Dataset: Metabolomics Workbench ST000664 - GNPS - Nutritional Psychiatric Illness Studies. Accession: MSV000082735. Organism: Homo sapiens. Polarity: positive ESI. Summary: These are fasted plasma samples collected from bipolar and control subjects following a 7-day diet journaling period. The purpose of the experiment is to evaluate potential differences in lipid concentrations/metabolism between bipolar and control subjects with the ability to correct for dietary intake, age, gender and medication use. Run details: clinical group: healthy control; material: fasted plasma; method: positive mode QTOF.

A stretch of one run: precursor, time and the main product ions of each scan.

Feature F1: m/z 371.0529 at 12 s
m/z: 353.018,328.986,311.002,310.973,292.987,268.935,268.246,250.969,232.968,195.025,184.846,148.880,147.054,129.047,116.960,111.041,101.055,59.058
Rel. Int.: 0.07,0.13,0.06,0.15,0.41,0.04,0.27,0.17,0.30,1.00,0.03,0.03,0.09,0.10,0.46,0.03,0.15,0.99

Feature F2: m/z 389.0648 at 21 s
m/z: 372.210,371.034,336.034,329.106,302.106,283.033,195.024,177.032,152.980,134.970,116.961
Rel. Int.: 0.04,0.22,0.03,0.03,0.02,0.08,1.00,0.21,0.02,0.04,0.30

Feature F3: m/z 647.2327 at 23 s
m/z: 647.237,629.233,548.953,546.949,483.022,482.924,466.951,464.954,319.015,318.916,303.037,302.947,300.946,284.973,220.939,218.944,138.939,136.941
Rel. Int.: 1.00,0.33,0.40,0.16,0.20,0.63,0.40,0.25,0.54,0.33,0.37,0.41,0.36,0.18,0.20,0.16,0.21,0.21

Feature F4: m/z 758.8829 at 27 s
m/z: 758.881,660.912,660.882,594.882,578.904,562.938,496.899,480.933,480.909,464.956,414.898,398.924,382.950,316.921,300.945,234.917,218.941,136.941
Rel. Int.: 1.00,0.27,0.11,0.09,0.62,0.11,0.24,0.32,0.15,0.11,0.14,0.13,0.07,0.68,0.44,0.15,0.26,0.14

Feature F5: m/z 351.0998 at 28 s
m/z: 351.100,333.171,291.080,269.038,269.001,263.033,253.128,252.928,252.913,186.997,154.932,136.945,136.933,104.994
Rel. Int.: 1.00,0.02,0.01,0.11,0.05,0.04,0.04,0.05,0.03,0.10,0.01,0.02,0.01,0.03

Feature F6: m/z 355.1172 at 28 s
m/z: 355.118,338.089,309.005,295.033,294.986,294.927,281.131,272.947,265.028,251.019,251.004,247.093,201.098,160.897,136.938,132.066,114.896,103.076
Rel. Int.: 1.00,0.34,0.25,0.05,0.23,0.31,0.05,0.21,0.05,0.05,0.09,0.12,0.03,0.09,0.05,0.06,0.06,0.04

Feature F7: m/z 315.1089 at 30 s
m/z: 297.183,297.129,273.116,256.168,255.112,254.972,243.114,232.992,228.096,227.107,226.120,212.109,212.095,200.094,199.130,198.088,85.028,59.063
Rel. Int.: 0.08,0.04,0.06,0.04,0.21,0.24,0.10,0.41,0.06,0.04,0.05,0.05,0.06,0.04,0.07,0.08,0.06,1.00

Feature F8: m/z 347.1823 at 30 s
m/z: 347.182,315.133,303.033,302.025,301.022,289.117,287.227,287.005,285.022,259.038,213.037,203.044,172.994,166.075,142.973,124.967,116.127,115.120
Rel. Int.: 1.00,0.05,0.42,0.06,0.05,0.06,0.07,0.04,0.15,0.15,0.06,0.15,0.09,0.08,0.06,0.05,0.11,0.06

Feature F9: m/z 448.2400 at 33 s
m/z: 448.241,431.295,431.202,390.161,389.166,387.180,387.170,297.133,279.121,267.131,262.141,201.046,151.076,133.066,119.087,105.069,60.063,59.063
Rel. Int.: 1.00,0.05,0.46,0.09,0.04,0.06,0.15,0.93,0.25,0.03,0.04,0.11,0.06,0.63,0.06,0.09,0.06,0.20

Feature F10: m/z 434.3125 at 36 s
m/z: 434.311,417.216,416.215,376.259,283.144,282.142,281.137,137.086,136.084,135.080,121.092,120.089,119.086,107.085,59.063
Rel. Int.: 1.00,0.72,0.02,0.02,0.04,0.03,0.02,0.03,0.07,0.10,0.04,0.17,0.24,0.02,0.15

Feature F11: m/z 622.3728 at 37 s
m/z: 622.371,562.261,560.117,453.174,432.250,432.233,415.222,415.204,409.146,387.177,337.142,337.101,219.172,208.168,208.135,203.145,119.087,105.069
Rel. Int.: 0.89,0.07,0.05,0.04,0.11,0.04,0.07,0.16,0.03,0.11,0.04,0.05,1.00,0.09,0.04,0.03,0.06,0.05

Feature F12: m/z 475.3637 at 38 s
m/z: 475.363,376.260,302.189,292.204,251.048,100.114,60.066,59.063
Rel. Int.: 0.94,0.74,0.03,0.03,0.03,0.08,0.19,1.00

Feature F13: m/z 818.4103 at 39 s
m/z: 818.408,432.238,415.211,404.207,387.180,281.138,267.120,135.081,119.086
Rel. Int.: 0.19,0.50,1.00,0.13,0.27,0.06,0.02,0.03,0.12

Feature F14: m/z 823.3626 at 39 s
m/z: 823.365,437.191,409.160
Rel. Int.: 0.20,1.00,0.23

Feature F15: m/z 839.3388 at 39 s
m/z: 839.337,453.166,425.136
Rel. Int.: 0.10,1.00,0.26

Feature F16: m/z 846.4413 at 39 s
m/z: 846.440,432.237,415.211,281.138,135.081,119.086
Rel. Int.: 0.17,0.42,1.00,0.07,0.03,0.11

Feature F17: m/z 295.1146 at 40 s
m/z: 295.113,278.224,278.208,277.222,249.228,237.083,201.045,195.036,162.095,159.117,152.977,149.021,134.978,133.067,116.968,105.071,88.939,67.054
Rel. Int.: 0.19,0.20,0.08,0.70,0.03,1.00,0.07,0.89,0.10,0.04,0.06,0.04,0.09,0.67,0.54,0.07,0.05,0.03

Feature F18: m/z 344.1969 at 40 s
m/z: 344.197,327.197,327.079,327.010,320.998,309.243,291.226,286.145,285.212,241.236,201.055,173.061,153.071,152.063,143.048,98.985,85.029,59.063
Rel. Int.: 0.78,0.08,0.60,0.08,0.05,0.05,0.05,0.70,0.08,0.07,0.45,0.05,0.08,0.06,0.07,0.06,0.15,1.00

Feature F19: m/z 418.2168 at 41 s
m/z: 418.219,401.196,388.172,357.966,327.159,309.237,297.120,281.128,137.099,137.086,136.087,133.067,121.092,120.090,119.088,119.053,107.084,92.059
Rel. Int.: 1.00,0.02,0.05,0.02,0.07,0.04,0.02,0.03,0.02,0.04,0.03,0.03,0.11,0.47,0.42,0.03,0.03,0.02

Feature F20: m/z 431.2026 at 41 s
m/z: 415.213,413.325,413.310,413.295,395.293,377.278,367.295,311.181,297.132,279.122,245.195,245.153,237.091,237.079,195.037,133.065,119.088,116.967
Rel. Int.: 0.05,0.09,0.03,0.05,0.15,0.07,0.07,0.04,0.71,0.23,0.04,0.04,0.10,0.19,0.15,1.00,0.09,0.05

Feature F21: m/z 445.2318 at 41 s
m/z: 445.236,427.289,409.302,409.272,399.302,385.111,271.206,253.203,253.194,197.133,159.115,157.099,155.088,143.083,123.114,121.096,119.090,59.063
Rel. Int.: 1.00,0.06,0.02,0.02,0.01,0.02,0.29,0.05,0.09,0.03,0.03,0.03,0.01,0.01,0.01,0.01,0.01,0.35

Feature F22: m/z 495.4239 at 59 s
m/z: 495.427,477.387,460.345,459.387,437.367,437.202,437.181,435.209,435.171,402.332,374.930,349.166,331.153,301.290,217.018,195.041,98.977,59.062
Rel. Int.: 1.00,0.04,0.09,0.04,0.21,0.03,0.08,0.03,0.04,0.09,0.03,0.07,0.20,0.08,0.04,0.09,0.03,0.20

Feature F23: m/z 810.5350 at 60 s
m/z: 810.534,802.015,616.174,557.156,291.233,177.112,133.086
Rel. Int.: 1.00,0.05,0.77,0.02,0.03,0.02,0.02

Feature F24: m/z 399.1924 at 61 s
m/z: 399.194,356.981,343.132,339.217,338.966,299.159,287.070,283.114,265.135,256.964,235.150,227.046,199.073,175.017,129.072,119.088,83.052
Rel. Int.: 0.55,0.03,1.00,0.05,0.13,0.02,0.18,0.02,0.03,0.05,0.04,0.10,0.06,0.03,0.03,0.14,0.04

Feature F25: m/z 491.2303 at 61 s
m/z: 491.233,473.363,473.319,455.335,431.172,371.202,263.200,195.031,95.089,59.063
Rel. Int.: 1.00,0.20,0.01,0.06,0.04,0.02,0.04,0.04,0.03,0.15

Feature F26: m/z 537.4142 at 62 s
m/z: 519.402,502.396,501.409,501.388,484.385,477.275,477.215,465.372,417.239,357.293,343.226,333.292,295.231,278.217,261.118,223.167,195.036,116.968
Rel. Int.: 0.26,0.82,0.09,0.14,0.09,0.10,0.08,0.12,0.12,0.07,0.07,0.07,0.07,0.06,0.14,0.11,1.00,0.14

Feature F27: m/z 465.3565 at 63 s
m/z: 447.353,429.338,411.337,411.316,405.176,401.331,397.206,333.235,331.268,319.264,313.269,303.245,287.228,279.228,263.140,263.132,223.167,105.072
Rel. Int.: 1.00,0.59,0.08,0.42,0.07,0.17,0.11,0.09,0.09,0.09,0.20,0.13,0.06,0.20,0.06,0.10,0.07,0.06

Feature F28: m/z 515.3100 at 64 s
m/z: 515.311,513.686,498.262,497.356,471.360,462.373,462.338,461.408,457.278,416.215,321.252,321.236,217.018,195.029,119.085,116.968,100.113,59.063
Rel. Int.: 1.00,0.02,0.01,0.01,0.01,0.02,0.01,0.01,0.02,0.01,0.03,0.01,0.02,0.01,0.01,0.01,0.03,0.16

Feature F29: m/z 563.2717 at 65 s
m/z: 563.274,527.300,503.301,503.192,319.196,317.172,264.208,195.035,116.971,85.099,59.062
Rel. Int.: 1.00,0.06,0.23,0.02,0.01,0.01,0.01,0.14,0.01,0.01,0.14

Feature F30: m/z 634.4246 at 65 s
m/z: 634.426,625.912,617.197,571.311,562.844,397.247,335.257,309.203,300.135,291.229,247.203,221.137,177.113,165.089,163.111,133.086,131.070,89.062
Rel. Int.: 1.00,0.14,0.02,0.02,0.02,0.03,0.01,0.01,0.02,0.03,0.02,0.01,0.04,0.02,0.01,0.05,0.01,0.03

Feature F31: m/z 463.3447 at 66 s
m/z: 463.345,446.337,446.129,445.365,445.323,428.307,427.328,409.311,399.333,342.015,311.241,291.233,224.169,223.165,221.166,203.138,195.035,159.113
Rel. Int.: 1.00,0.06,0.03,0.04,0.09,0.04,0.16,0.03,0.05,0.03,0.03,0.03,0.06,0.07,0.07,0.04,0.08,0.03

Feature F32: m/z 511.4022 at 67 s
m/z: 494.404,494.385,493.399,493.378,476.377,475.376,458.388,458.364,457.379,457.368,451.205,440.352,439.352,430.383,416.361,390.971,275.279,274.272
Rel. Int.: 0.25,0.59,0.32,0.40,1.00,0.53,0.18,0.53,0.17,0.13,0.17,0.38,0.22,0.12,0.17,0.47,0.38,0.25

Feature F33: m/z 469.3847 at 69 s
m/z: 469.381,451.383,451.305,434.338,433.369,416.315,415.347,406.343,397.349,391.346,331.270,286.248,284.179,275.277,274.272,185.076,184.073,104.109
Rel. Int.: 0.06,0.06,0.29,0.25,0.21,0.09,0.07,0.05,0.05,0.05,0.05,0.07,0.05,1.00,0.50,0.21,0.60,0.07

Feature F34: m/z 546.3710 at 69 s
m/z: 546.374,537.862,529.377,490.297,474.792,397.239,291.232,247.201,243.156,221.140,184.072,177.111,165.092,159.099,147.078,133.085,121.067,89.061
Rel. Int.: 1.00,0.23,0.09,0.05,0.17,0.04,0.06,0.04,0.03,0.02,0.02,0.05,0.02,0.03,0.04,0.13,0.02,0.07

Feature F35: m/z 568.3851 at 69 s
m/z: 568.385,559.874,551.399,550.445,550.334,550.317,533.380,496.805,477.281,422.151,375.289,317.245,291.233,278.080,221.144,184.074,133.087,86.094
Rel. Int.: 1.00,0.20,0.06,0.03,0.04,0.05,0.05,0.12,0.03,0.03,0.03,0.03,0.11,0.03,0.03,0.79,0.06,0.03

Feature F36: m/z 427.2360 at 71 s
m/z: 427.236,410.401,410.318,409.315,367.246,367.230,328.199,324.323,315.176,266.150,232.987,142.073,100.110,89.058,59.062
Rel. Int.: 1.00,0.06,0.03,0.14,0.01,0.01,0.05,0.04,0.05,0.02,0.05,0.01,0.02,0.05,0.39

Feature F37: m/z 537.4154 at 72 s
m/z: 537.417,520.404,520.244,520.135,519.420,519.397,502.395,501.388,483.380,477.169,466.383,465.384,403.362,391.292,389.343,282.050,265.212,133.103
Rel. Int.: 1.00,0.16,0.29,0.10,0.10,0.61,0.46,0.52,0.32,0.19,0.17,0.14,0.13,0.11,0.36,0.07,0.09,0.07

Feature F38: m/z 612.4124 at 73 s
m/z: 612.412,604.413,603.901,595.159,577.471,540.831,539.097,483.032,335.174,291.229,279.115,247.200,223.053,215.146,177.111,133.086,89.061,71.087
Rel. Int.: 1.00,0.04,0.27,0.91,0.07,0.07,0.24,0.04,0.09,0.04,0.13,0.03,0.06,0.02,0.04,0.07,0.03,0.03

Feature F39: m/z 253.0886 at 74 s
m/z: 253.090,195.035,152.989,134.977,116.968,114.953,88.937,59.063
Rel. Int.: 0.16,1.00,0.03,0.04,0.57,0.02,0.03,0.41

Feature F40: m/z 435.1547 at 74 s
m/z: 435.161,418.211,417.351,417.330,374.934,332.990,332.868,323.154,323.142,314.992,314.979,305.139,211.020,193.011,57.073
Rel. Int.: 1.00,0.08,0.03,0.03,0.03,0.02,0.02,0.09,0.02,0.09,0.02,0.62,0.09,0.46,0.02

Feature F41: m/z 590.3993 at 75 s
m/z: 590.402,581.895,549.188,532.409,531.249,530.309,527.301,518.823,441.318,407.261,396.281,385.279,291.236,165.092,147.081,133.086,104.109,89.063
Rel. Int.: 1.00,0.22,0.07,0.08,0.72,0.03,0.11,0.05,0.07,0.05,0.04,0.03,0.06,0.03,0.02,0.07,0.04,0.02

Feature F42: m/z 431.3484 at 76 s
m/z: 431.345,414.326,414.298,414.226,413.310,339.259,321.265,321.252,271.204,237.083,195.035,116.970,59.063
Rel. Int.: 1.00,0.02,0.19,0.03,0.03,0.01,0.01,0.03,0.02,0.12,0.09,0.03,0.67

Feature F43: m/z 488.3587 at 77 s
m/z: 488.356,471.330,453.387,435.387,417.368,359.204,321.247,315.180,277.215,253.137,233.187,209.113,177.115,165.090,147.082,133.085,121.065,89.061
Rel. Int.: 1.00,0.56,0.07,0.07,0.11,0.22,0.03,0.03,0.07,0.02,0.08,0.03,0.02,0.04,0.03,0.05,0.05,0.04

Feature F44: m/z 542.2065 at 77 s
m/z: 542.199,540.591,525.179,489.405,483.247,469.129,469.101,371.231,359.256,337.271,337.025,307.112,251.045,147.115,146.981,133.084
Rel. Int.: 0.10,0.02,1.00,0.02,0.60,0.04,0.03,0.08,0.06,0.16,0.06,0.02,0.03,0.02,0.16,0.03

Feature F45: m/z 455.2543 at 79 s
m/z: 455.250,438.320,420.307,419.380,419.351,419.334,401.357,401.334,401.326,395.366,395.343,391.349,321.239,123.118,121.099,59.092,59.063
Rel. Int.: 1.00,0.04,0.05,0.04,0.15,0.04,0.06,0.04,0.04,0.07,0.16,0.04,0.04,0.02,0.02,0.02,1.00

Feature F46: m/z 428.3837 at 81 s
m/z: 428.382,411.207,411.155,393.301,393.253,263.135,59.064
Rel. Int.: 1.00,0.32,0.07,0.02,0.07,0.05,0.33

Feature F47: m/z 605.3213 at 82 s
m/z: 605.323,588.437,587.035,547.351,545.317,485.274,411.053,217.021,184.076,104.107,59.063
Rel. Int.: 1.00,0.01,0.01,0.02,0.02,0.03,0.13,0.07,0.02,0.03,0.08

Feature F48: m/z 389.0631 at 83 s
m/z: 371.057,281.054,207.032,195.036,134.980,116.968
Rel. Int.: 0.17,0.04,0.03,1.00,0.03,0.29

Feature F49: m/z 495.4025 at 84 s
m/z: 477.384,477.322,477.300,459.381,459.354,441.375,441.351,431.410,421.371,185.080,185.069,184.073,166.065,135.076,124.999,122.082,104.108,59.068
Rel. Int.: 0.48,0.64,0.06,0.06,0.23,0.06,0.12,0.12,0.09,0.06,0.19,1.00,0.06,0.05,0.05,0.12,0.22,0.09

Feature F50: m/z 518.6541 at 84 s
m/z: 501.310,483.388,483.345,483.310,473.203,465.297,459.251,455.184,313.278,281.244,195.028,185.137,184.074,104.109,100.113,59.066
Rel. Int.: 0.30,0.25,0.29,0.39,0.29,0.29,0.48,0.67,0.16,0.07,0.06,0.06,1.00,0.78,0.04,0.10

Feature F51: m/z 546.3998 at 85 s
m/z: 546.397,529.372,528.335,403.231,335.259,291.234,247.207,221.139,209.116,186.077,185.076,184.074,177.113,165.090,133.086,121.065,104.107,89.061
Rel. Int.: 1.00,0.34,0.04,0.08,0.03,0.07,0.03,0.01,0.01,0.02,0.04,0.11,0.02,0.02,0.04,0.01,0.02,0.02

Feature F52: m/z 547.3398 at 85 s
m/z: 530.378,529.359,529.331,404.240,403.237,292.231,291.234,248.210,247.205,221.142,209.121,186.078,185.075,184.074,177.111,133.086,121.065,89.061
Rel. Int.: 1.00,0.07,0.06,0.16,0.09,0.14,0.06,0.09,0.07,0.07,0.04,0.07,0.06,0.21,0.05,0.12,0.06,0.04

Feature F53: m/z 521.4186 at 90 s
m/z: 503.409,503.331,338.277,185.077,184.074,125.000,105.111,104.108,86.098
Rel. Int.: 0.04,0.49,0.04,0.27,1.00,0.06,0.07,0.25,0.04

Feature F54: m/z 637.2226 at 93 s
m/z: 637.220,620.465,620.444,579.410,579.317,577.374,559.364,533.190,517.344,443.316,443.238,431.327,349.150,279.126,217.018,195.033,133.086,59.063
Rel. Int.: 1.00,0.02,0.03,0.02,0.02,0.39,0.16,0.05,0.03,0.04,0.02,0.03,0.02,0.01,0.02,0.02,0.01,0.11

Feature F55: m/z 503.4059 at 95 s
m/z: 486.352,360.212,359.207,336.257,292.236,291.234,248.209,247.207,209.118,178.116,177.113,166.095,165.090,134.088,133.085,122.069,121.065,89.061
Rel. Int.: 1.00,0.26,0.10,0.02,0.10,0.05,0.05,0.05,0.04,0.02,0.03,0.04,0.05,0.03,0.09,0.03,0.04,0.05

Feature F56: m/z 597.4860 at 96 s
m/z: 597.482,580.164,579.479,544.457,544.415,535.348,535.315,535.289,534.280,498.352,497.351,479.257,475.218,431.181,419.175,240.094,104.107,59.063
Rel. Int.: 1.00,0.04,0.01,0.01,0.02,0.02,0.01,0.07,0.04,0.04,0.02,0.03,0.02,0.04,0.01,0.01,0.03,0.21

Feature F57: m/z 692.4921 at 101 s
m/z: 692.492,675.465,632.279,632.241,589.198,589.164,535.308,518.318,498.344,497.397,497.337,496.357,496.338,305.247,261.219,185.074,184.073,104.106
Rel. Int.: 1.00,0.17,0.02,0.03,0.02,0.04,0.03,0.07,0.59,0.02,0.24,0.02,0.07,0.03,0.02,0.03,0.05,0.03

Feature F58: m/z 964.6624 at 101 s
m/z: 964.664,518.320,496.339,459.248
Rel. Int.: 0.15,1.00,0.16,0.07

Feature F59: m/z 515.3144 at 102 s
m/z: 515.313,485.775,478.330,478.260,476.770,475.215,431.189,419.182,316.950,313.272,295.192,281.244,260.925,240.099,236.987,184.071,162.948,104.107
Rel. Int.: 1.00,0.08,0.20,0.05,0.02,0.02,0.04,0.02,0.02,0.07,0.03,0.02,0.02,0.03,0.02,0.02,0.04,0.11

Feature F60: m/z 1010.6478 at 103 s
m/z: 1010.648,991.669,763.473,762.999,762.975,762.950,544.346,544.323,520.320,519.343,518.321,515.309,510.350,496.338,478.329,459.255,184.075,104.105
Rel. Int.: 1.00,0.02,0.01,0.01,0.02,0.01,0.01,0.01,0.01,0.01,0.29,0.01,0.01,0.10,0.01,0.02,0.01,0.01
